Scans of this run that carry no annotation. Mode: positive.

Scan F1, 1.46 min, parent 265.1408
Mass|int
118.0502|24
161.0960|19
180.0858|18
187.1189|19
203.1334|19
212.1133|22
223.0459|24
224.1028|23
241.0509|24
265.1410|100

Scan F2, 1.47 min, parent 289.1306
Mass|int
146.0603|30
157.0922|29
165.0610|36
195.1050|27
207.0623|37
227.1247|42
230.0836|85
246.1613|27
246.9729|28
289.1283|100

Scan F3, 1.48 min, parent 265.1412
Mass|int
121.0630|21
165.0929|21
167.0065|21
169.1069|19
191.0555|22
191.1187|20
197.0231|18
247.1386|20
249.1464|22
265.1418|100

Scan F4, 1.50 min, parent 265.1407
Mass|int
110.0285|15
115.0988|21
171.1136|17
182.0734|15
211.1299|16
212.0495|16
217.0668|17
243.1573|19
249.1457|24
265.1384|100

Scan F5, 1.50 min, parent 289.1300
Mass|int
147.0438|19
156.0746|18
159.0015|19
174.0886|28
177.0889|20
230.0838|49
231.0844|28
272.1299|19
273.0806|18
289.1282|100

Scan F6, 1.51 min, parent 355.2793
Mass|int
165.0850|22
179.0467|24
183.0592|23
183.0993|64
199.0980|38
239.1286|24
303.1376|23
327.2501|23
353.2090|29
355.2804|100

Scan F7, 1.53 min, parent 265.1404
Mass|int
111.1197|19
187.0208|20
196.1058|19
207.1364|19
208.0874|20
223.1411|19
247.2218|28
249.1454|41
255.0862|23
265.1384|100

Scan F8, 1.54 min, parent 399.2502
Mass|int
183.0992|100
199.0763|50
225.1110|44
237.1151|56
239.0931|45
240.0902|55
241.1032|58
299.1615|58
320.0931|51
399.2505|53

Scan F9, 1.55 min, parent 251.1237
Mass|int
93.0688|19
97.1015|19
108.0564|24
113.0581|21
143.1080|20
153.0937|27
181.0206|24
194.0068|21
235.1406|27
251.1254|100

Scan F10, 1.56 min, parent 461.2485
Mass|int
150.0709|23
183.0970|100
184.1050|25
188.8305|30
258.1372|34
301.0264|25
301.1387|68
302.1484|33
358.1414|25
361.1650|30

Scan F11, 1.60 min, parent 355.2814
Mass|int
127.0723|18
129.0588|21
183.1035|57
195.0994|23
197.0798|20
255.1340|23
269.1342|21
275.0137|21
276.1258|20
355.2829|100

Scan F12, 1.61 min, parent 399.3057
Mass|int
89.0604|29
125.0945|26
183.1016|78
210.1143|27
225.1134|26
239.0804|43
265.0502|29
299.1518|65
321.1435|29
399.3059|100

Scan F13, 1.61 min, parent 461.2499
Mass|int
135.0854|28
183.0993|100
188.0773|24
218.0462|23
227.0976|25
280.1575|24
301.1418|71
302.1455|29
329.1286|28
368.1274|23

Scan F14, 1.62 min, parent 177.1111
Mass|int
93.0727|47
97.0650|57
99.0796|38
113.0984|36
123.0806|37
141.0912|100
142.0934|52
153.0298|38
159.0995|39
177.1150|83

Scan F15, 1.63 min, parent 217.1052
Mass|int
155.0704|39
156.1417|33
159.0968|31
167.0757|27
179.1186|33
181.1170|26
182.1351|38
183.1053|35
186.9318|26
217.1046|100

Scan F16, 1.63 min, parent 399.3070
Mass|int
161.0638|30
185.0956|33
199.0758|47
208.0847|27
225.0721|33
239.0875|68
265.1397|31
281.0599|28
312.1336|34
399.3060|100

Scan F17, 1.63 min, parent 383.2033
Mass|int
144.0466|30
163.9758|28
183.0997|100
209.0786|32
225.1118|81
249.0924|31
252.0663|30
253.0488|30
269.2201|29
292.1286|30

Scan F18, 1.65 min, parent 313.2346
Mass|int
100.0476|32
115.0775|29
145.1008|30
149.0260|30
153.0495|38
163.1037|29
183.0984|58
215.0571|31
293.0740|30
313.2368|100

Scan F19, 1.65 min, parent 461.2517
Mass|int
181.0804|29
182.0975|34
183.0981|100
190.9893|38
248.0487|35
262.2740|32
301.1385|67
302.1450|37
315.1756|30
423.1620|34

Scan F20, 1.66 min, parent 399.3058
Mass|int
169.0870|49
183.0983|58
199.0900|38
223.0922|65
231.0875|39
239.0911|58
241.1434|41
248.0769|42
265.1085|45
399.3060|100

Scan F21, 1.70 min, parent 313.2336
Mass|int
111.0800|17
113.0963|16
155.0630|15
167.1040|21
183.0971|29
226.0861|17
241.0508|14
251.0321|15
297.2374|15
313.2324|100

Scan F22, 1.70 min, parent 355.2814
Mass|int
128.0850|26
129.0565|24
181.0841|23
183.0984|55
192.9561|22
195.0589|31
304.2151|22
330.1479|25
353.2000|23
355.2820|100

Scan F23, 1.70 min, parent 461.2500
Mass|int
181.0795|18
183.1028|66
259.0068|16
264.1124|19
273.1409|16
290.1273|17
291.0831|16
301.1407|100
302.1382|17
317.1268|16

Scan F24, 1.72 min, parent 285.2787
Mass|int
85.0999|50
87.0420|30
140.1131|29
141.1386|31
178.0215|30
193.0777|32
199.0962|30
225.0323|31
249.1432|30
285.2753|100

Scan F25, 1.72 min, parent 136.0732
Mass|int
107.0853|15
119.0459|27
124.9834|22
136.0723|100

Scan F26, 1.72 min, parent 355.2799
Mass|int
150.0297|17
183.0995|50
197.0765|19
207.0709|17
222.0925|15
229.0763|15
335.1082|15
337.1638|17
338.9915|15
355.2815|100

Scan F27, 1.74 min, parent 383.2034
Mass|int
183.0988|75
184.1006|45
195.0690|25
223.0955|35
224.0978|42
225.1053|100
239.1278|34
259.1349|27
295.1403|26
307.1383|24

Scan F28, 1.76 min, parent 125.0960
Mass|int
81.0718|19
83.0456|18
83.0854|28
91.0546|15
97.0636|20
97.0969|13
107.0864|19
108.0854|12
122.0558|24
125.0977|100

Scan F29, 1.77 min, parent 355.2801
Mass|int
114.0901|32
137.0636|34
181.0883|73
183.0979|100
197.0776|56
199.0905|47
217.0610|34
234.0557|36
353.1888|37
355.2782|90

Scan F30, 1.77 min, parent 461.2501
Mass|int
144.1111|28
183.0993|45
259.0708|29
265.1394|31
268.0395|32
301.1401|100
302.1452|37
315.2357|30
421.2340|29
445.2148|28

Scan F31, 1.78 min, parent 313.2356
Mass|int
129.0476|30
138.0966|33
168.9931|33
183.1016|33
187.0917|31
234.0922|31
239.1102|33
278.0452|36
311.1495|36
313.2343|100

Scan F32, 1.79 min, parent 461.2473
Mass|int
168.0021|29
183.1000|69
195.0578|30
199.0625|31
223.0950|29
255.1153|32
301.1422|100
302.1198|28
316.0233|33
319.1552|32

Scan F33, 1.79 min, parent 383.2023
Mass|int
183.1005|100
184.1084|24
221.0804|35
223.0960|96
225.1091|37
230.0492|30
239.1318|24
257.1258|23
283.1369|26
381.2182|31

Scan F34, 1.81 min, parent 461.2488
Mass|int
182.0909|38
183.0983|100
184.1000|61
200.0820|34
235.0270|31
259.0197|34
267.1604|32
269.1050|33
301.1380|55
302.1454|42

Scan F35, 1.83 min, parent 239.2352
Mass|int
95.0850|88
99.0451|69
179.0671|100
194.1592|56
203.1758|63
205.1318|54
216.0662|55
221.1897|64
223.1391|73
232.1071|56

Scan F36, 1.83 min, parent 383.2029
Mass|int
144.1134|27
178.1222|29
183.1003|61
206.1478|27
213.0610|35
217.0843|26
223.0926|100
225.1081|58
234.1317|29
236.0764|29

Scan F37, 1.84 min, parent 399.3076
Mass|int
183.1000|56
192.9201|23
226.0927|23
237.1743|22
239.1213|29
241.0970|22
254.0745|23
299.1652|38
369.1961|21
399.3082|100

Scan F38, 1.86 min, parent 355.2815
Mass|int
169.0885|20
175.0392|20
183.0971|65
197.0866|44
202.0889|21
211.0084|20
217.0637|21
241.0397|20
249.0891|22
355.2787|100

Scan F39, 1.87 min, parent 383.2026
Mass|int
183.0963|100
185.0387|20
202.0833|24
209.1010|20
213.1131|31
216.1537|25
221.0781|22
223.0941|46
224.0341|22
225.1070|75

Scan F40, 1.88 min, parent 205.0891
Mass|int
99.0815|21
111.0422|23
123.0757|21
141.0889|20
146.0568|37
159.0943|26
161.0612|21
165.0492|20
188.0699|100
203.0964|24

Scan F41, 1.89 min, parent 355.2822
Mass|int
173.0251|20
182.0854|21
183.0998|87
193.0499|26
197.0814|29
228.0932|22
241.0167|22
262.0744|21
339.1105|23
355.2789|100

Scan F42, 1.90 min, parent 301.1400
Mass|int
95.0839|28
101.0604|20
137.0551|26
196.1032|18
229.0733|18
238.1091|21
241.1373|26
258.2527|19
261.1902|20
301.1406|100

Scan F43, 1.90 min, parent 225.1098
Mass|int
99.0417|27
135.0809|27
159.9707|25
161.0941|27
189.1230|26
205.0760|25
207.1371|26
209.1300|32
209.1528|35
225.1077|100

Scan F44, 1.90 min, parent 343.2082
Mass|int
173.0697|10
183.0991|100
184.1064|15
198.0904|9
207.0966|9
231.0604|11
259.1028|10
309.2078|14
341.1324|9
341.2632|15

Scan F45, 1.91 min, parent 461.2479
Mass|int
181.0834|38
183.0985|45
203.1418|21
209.0753|24
223.0475|23
251.1267|22
254.0556|28
301.1398|100
374.0557|25
379.0670|21

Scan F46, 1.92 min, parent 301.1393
Mass|int
109.0590|38
174.0702|42
179.0708|43
189.0820|47
224.8891|42
243.0291|38
262.0167|39
281.0434|40
284.1715|45
301.1381|100

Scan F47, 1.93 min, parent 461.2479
Mass|int
181.0848|100
181.1197|22
183.0976|90
242.1417|22
271.0292|24
281.1389|38
299.1360|38
301.1420|69
311.1125|22
318.9848|24

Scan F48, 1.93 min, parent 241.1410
Mass|int
83.0836|30
101.0624|32
152.9659|26
163.0581|29
172.0981|27
181.0831|65
182.0837|29
211.1357|30
223.1693|30
241.1407|100

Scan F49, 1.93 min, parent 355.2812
Mass|int
121.0542|17
183.0974|98
224.0998|18
253.1533|19
264.1222|16
273.1772|20
275.1324|18
313.0863|16
319.1694|20
355.2803|100

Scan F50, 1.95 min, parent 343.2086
Mass|int
99.0440|9
181.0897|17
183.0993|100
184.1020|20
193.0583|10
196.1116|10
202.0327|9
208.1049|10
265.2457|8
280.1077|8

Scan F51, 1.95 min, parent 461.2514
Mass|int
170.0595|31
183.1012|100
196.0948|30
212.0409|33
245.0645|31
249.1553|31
301.1387|86
312.1091|31
323.1454|36
368.1389|33

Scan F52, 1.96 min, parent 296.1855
Mass|int
83.0836|20
126.0547|20
133.0935|25
183.0985|100
184.1065|26
198.1380|22
211.0751|20
221.0302|20
239.2409|20
267.0358|21

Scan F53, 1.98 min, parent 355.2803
Mass|int
110.0702|17
130.1247|17
153.0593|18
181.0768|32
183.0968|41
195.0609|35
197.0693|17
214.1127|17
242.0580|20
355.2828|100

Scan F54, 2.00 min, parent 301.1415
Mass|int
140.0447|27
166.0928|27
167.1116|29
199.0819|28
204.1118|32
215.1436|26
223.0918|39
259.0706|30
291.2932|36
301.1380|100

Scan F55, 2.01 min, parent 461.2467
Mass|int
183.1011|100
197.0311|28
251.1422|37
291.1100|25
297.1687|28
301.1394|95
302.1490|29
347.1521|23
349.1093|24
457.1519|24

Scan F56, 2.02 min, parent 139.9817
Mass|int
95.0902|42
97.0361|35
97.0641|76
98.9595|42
111.0820|39
114.0908|46
116.9647|85
118.0449|67
127.0507|51
139.9816|100

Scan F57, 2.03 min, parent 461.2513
Mass|int
139.0841|22
181.0805|36
183.0984|49
204.1686|26
264.9270|24
265.1600|22
271.0682|23
301.1424|100
302.1414|48
321.0791|22

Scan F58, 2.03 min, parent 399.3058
Mass|int
183.0990|51
191.0661|39
199.0893|40
208.0989|37
226.1158|46
239.0902|73
241.1078|44
245.1638|36
383.1260|36
399.3028|100

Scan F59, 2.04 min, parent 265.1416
Mass|int
95.0508|32
188.0880|43
206.0506|32
209.1234|34
213.0812|30
215.0358|34
217.0842|36
219.1688|28
249.1173|28
265.1411|100

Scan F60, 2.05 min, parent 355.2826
Mass|int
181.0883|26
183.0973|75
184.1069|38
195.0354|24
195.0646|29
195.0965|26
197.1271|26
209.1125|23
250.0721|27
355.2796|100

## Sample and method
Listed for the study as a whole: Homo sapiens, environmental samples
Mass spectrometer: maXis
Preparation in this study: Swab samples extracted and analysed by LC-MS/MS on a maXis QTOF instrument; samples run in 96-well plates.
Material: house floor surface
Project: Amazon skin and environmental samples
